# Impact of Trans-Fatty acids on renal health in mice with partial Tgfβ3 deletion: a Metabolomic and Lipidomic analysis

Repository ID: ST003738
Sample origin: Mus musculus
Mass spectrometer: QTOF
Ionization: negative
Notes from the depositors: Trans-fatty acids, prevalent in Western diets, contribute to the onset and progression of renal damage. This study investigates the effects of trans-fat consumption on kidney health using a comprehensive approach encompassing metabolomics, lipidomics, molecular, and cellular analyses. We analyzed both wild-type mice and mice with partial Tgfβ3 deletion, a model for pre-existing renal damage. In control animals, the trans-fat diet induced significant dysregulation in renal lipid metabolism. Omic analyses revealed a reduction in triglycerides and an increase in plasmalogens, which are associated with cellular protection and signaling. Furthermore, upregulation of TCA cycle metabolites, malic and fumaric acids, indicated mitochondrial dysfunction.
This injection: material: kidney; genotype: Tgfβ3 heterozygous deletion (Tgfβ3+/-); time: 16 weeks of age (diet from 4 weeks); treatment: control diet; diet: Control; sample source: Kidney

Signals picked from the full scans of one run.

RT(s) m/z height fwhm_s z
798 160.893 1.3e3 150 -
799 927.513 8.8e2 17 -
800 806.540 1.1e3 11 -
801 352.860 1.3e3 22 -
801 832.505 1.1e3 11 -
801 818.566 8.6e2 23 -
802 942.547 3.0e3 22 1
803 773.581 2.8e3 20 1
803 895.595 1.4e3 14 1
803 1010.533 1.0e3 21 -
803 689.557 9.1e2 16 -
805 652.475 1.9e3 12 1
805 765.521 1.1e3 18 -
805 679.431 1.1e3 12 -
805 61.989 9.6e2 29 -
805 749.415 9.6e2 8 -
806 650.498 3.1e3 12 1
806 661.369 1.8e3 13 1
806 130.944 1.6e3 63 -
806 256.935 1.0e3 27 -
807 774.514 1.4e3 15 1
809 668.451 8.6e2 14 -
811 789.530 1.9e3 23 -
811 144.897 1.1e3 112 -
811 1112.729 9.2e2 8 -
811 128.933 9.2e2 41 -
811 850.953 8.9e2 178 -
812 896.081 1.0e3 95 -
812 256.953 8.7e2 37 -
813 892.085 2.3e3 78 -
813 162.893 1.7e3 24 -
813 912.518 1.4e3 18 -
814 352.863 1.3e3 23 -
814 888.123 1.2e3 159 -
814 952.104 9.7e2 39 1
815 180.987 3.3e3 246 -
816 894.083 2.2e3 73 1
816 784.548 1.8e3 19 1
816 862.556 9.2e2 13 -
817 893.086 1.7e3 74 -
